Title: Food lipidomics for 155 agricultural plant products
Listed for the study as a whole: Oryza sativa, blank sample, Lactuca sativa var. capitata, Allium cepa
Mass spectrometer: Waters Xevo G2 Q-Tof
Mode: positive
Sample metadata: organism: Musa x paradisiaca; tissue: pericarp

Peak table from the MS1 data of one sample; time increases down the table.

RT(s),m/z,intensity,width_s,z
505,151.1494,2.9e2,6,-
505,139.1248,2.9e2,22,-
506,972.8519,1.2e3,8,-
506,684.6667,7.5e2,6,-
506,732.6685,6.0e2,10,-
506,928.8274,4.8e2,11,-
506,837.7360,3.6e2,9,-
508,972.8666,1.5e3,5,-
508,892.8264,8.2e2,4,-
508,667.6370,6.4e2,5,1
508,427.3846,5.7e2,9,-
508,950.8102,5.7e2,11,-
508,862.7899,1.6e3,4,-
508,919.8187,1.4e3,4,-
508,964.8597,1.1e3,5,-
508,839.7771,7.5e2,3,-
508,870.7212,6.4e2,3,-
508,878.8021,6.3e2,10,-
508,973.8856,5.1e2,8,-
508,1143.3580,4.9e2,4,1
508,311.2717,4.8e2,10,-
508,964.8250,4.8e2,7,-
508,712.4927,4.2e2,25,-
508,852.7653,4.1e2,9,-
508,245.2289,3.2e2,8,-
509,862.7716,1.5e3,10,-
509,965.8423,1.3e3,10,-
509,869.6825,5.0e2,4,-
509,691.5068,4.3e2,33,-
509,736.7244,3.0e2,9,-
509,950.8384,2.9e2,7,-
509,929.7878,2.8e2,4,-
509,391.2823,1.8e3,13,-
509,949.7851,9.1e2,3,1
509,1577.3901,4.2e2,5,-
509,754.6913,3.8e2,5,-
509,724.6782,3.7e2,7,-
510,768.7181,7.9e2,3,-
510,852.7880,5.8e2,8,-
510,769.6932,4.1e2,8,-
510,735.7221,3.7e2,3,-
510,967.8493,3.2e2,5,-
510,906.8087,3.1e2,5,-
511,740.6912,9.8e2,7,1
511,706.6563,7.4e2,4,-
511,575.5034,6.1e2,12,-
512,690.5003,1.1e3,7,-
512,837.7714,1.0e3,9,-
512,190.9577,7.8e2,14,-
512,188.9583,7.7e2,6,-
512,782.7027,6.6e2,12,-
512,167.0289,5.1e2,6,-
512,879.7260,3.9e2,5,-
513,727.6749,7.4e2,5,-
513,756.5603,4.6e2,5,-
513,155.1189,4.6e2,20,-
514,914.8077,8.9e2,3,-
514,669.6197,8.2e2,5,-
514,301.2140,5.4e2,13,-
514,879.7665,5.0e2,12,-
514,678.6128,4.2e2,7,-
514,573.4792,3.0e2,8,-
515,836.7707,1.8e3,5,-
515,129.1037,5.4e2,20,-
515,381.3453,5.1e2,10,-
516,915.8253,1.6e3,6,-
516,327.3058,1.1e3,7,-
516,794.5154,1.1e3,8,-
516,877.7860,9.5e2,9,-
516,747.7038,6.5e2,16,-
516,726.5573,4.9e2,9,-
516,942.8038,4.4e2,15,-
518,916.8244,1.8e3,10,-
518,279.2291,1.2e3,6,-
518,353.3199,9.5e2,10,-
518,233.2274,9.1e2,16,-
518,109.1028,6.4e2,9,-
518,903.8219,5.4e2,12,-
518,245.2331,5.4e2,13,-
518,708.6593,5.2e2,9,-
518,752.7272,3.0e2,10,-
518,147.1215,2.9e2,14,-
519,1381.2200,1.8e3,9,-
519,193.1982,1.8e3,9,-
519,690.5074,1.5e3,14,-
519,175.1473,1.1e3,9,-
519,339.2993,5.3e2,7,-
519,801.5518,4.2e2,10,-
519,128.1050,4.2e2,16,-
522,734.6737,1.8e3,11,-
522,381.3547,1.6e3,9,-
522,712.6989,1.0e3,7,-
522,149.9282,9.9e2,22,-
522,688.4824,9.0e2,38,-
522,257.2365,7.0e2,12,-
522,941.8291,6.9e2,7,-
522,796.7218,5.1e2,18,-
523,721.7474,1.9e3,9,-
523,716.5306,5.4e2,17,-
523,311.2791,4.5e2,16,-
